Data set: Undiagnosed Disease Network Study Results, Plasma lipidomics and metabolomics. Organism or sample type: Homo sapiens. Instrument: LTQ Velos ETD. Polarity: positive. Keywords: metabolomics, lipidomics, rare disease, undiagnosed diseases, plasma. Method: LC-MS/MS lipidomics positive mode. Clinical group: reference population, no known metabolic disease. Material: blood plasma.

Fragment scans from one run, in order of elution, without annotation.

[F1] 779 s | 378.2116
95.1240|241
97.1170|392
101.0583|290
111.0519|354
113.0922|490
115.1247|594
123.1619|253
141.1574|279
157.0421|426
248.1713|481
318.1052|381
359.3535|222
360.2339|988
361.2336|999

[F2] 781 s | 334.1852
97.0796|200
99.1104|132
101.0761|229
109.1185|204
112.9822|167
123.0862|118
149.1333|183
157.1099|175
167.1879|131
169.1406|117
215.1966|178
299.2271|114
316.2610|564
317.1860|999

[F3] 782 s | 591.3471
403.1282|112
461.2348|306
477.2859|108
491.3190|95
503.3647|130
517.4378|85
531.1735|343
533.2723|278
535.2249|113
555.4421|139
559.5240|81
573.3423|999
574.4418|485
582.5762|96

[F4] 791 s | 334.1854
97.0861|442
101.0841|328
109.0992|186
113.1157|322
115.1250|348
123.1090|179
141.1215|177
157.1723|207
169.1618|283
171.1691|334
215.1574|159
299.2150|173
316.1946|781
317.1680|999

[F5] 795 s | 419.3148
90.0728|32
95.0853|54
109.1011|85
123.0797|86
123.1162|93
149.0231|999
206.8054|34
210.2253|35
224.1830|33
274.2351|41
401.3050|58
401.3401|56

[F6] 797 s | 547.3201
329.2239|75
339.2946|92
417.2822|308
459.3435|89
473.3250|69
487.4917|230
489.3334|179
501.3801|75
511.4205|127
512.5279|69
528.4448|232
529.4985|999
530.3820|489
538.3650|86

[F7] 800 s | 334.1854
97.0516|196
99.0956|142
101.1075|184
109.1216|153
113.1350|134
115.0955|106
157.1622|158
167.0296|161
169.1096|193
171.1791|148
274.2276|104
299.1387|117
316.2627|660
317.1733|999

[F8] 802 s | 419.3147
95.0851|48
109.1013|56
123.0803|116
135.1158|40
149.0231|999
161.2110|36
197.1863|37
208.1209|37
208.8498|40
401.3047|80

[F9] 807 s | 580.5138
133.0295|45
177.1578|48
184.0916|73
221.0896|29
273.2385|49
283.1429|480
423.3293|999
520.3458|21
561.6180|21
562.4974|479
563.5206|256
580.5051|181

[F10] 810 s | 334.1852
99.1038|228
101.1361|272
113.0749|186
115.0622|236
123.1415|166
149.0849|140
157.0795|192
169.1416|302
171.1046|189
215.0062|161
274.2507|151
299.3232|187
316.2495|693
317.2614|999

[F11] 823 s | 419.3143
127.1081|778
149.0688|118
261.1880|80
275.1261|999
279.1801|52
289.1960|90
293.1675|297
307.2018|58
359.2604|96
363.1035|77
383.2398|61
401.3348|418
402.2086|151
419.3195|807

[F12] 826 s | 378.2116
97.0461|313
99.0241|499
101.1085|425
111.1095|297
113.1157|311
115.1023|481
123.0964|386
141.1595|313
142.0700|165
157.1282|466
248.1822|338
318.2200|304
360.3039|999
361.2266|873
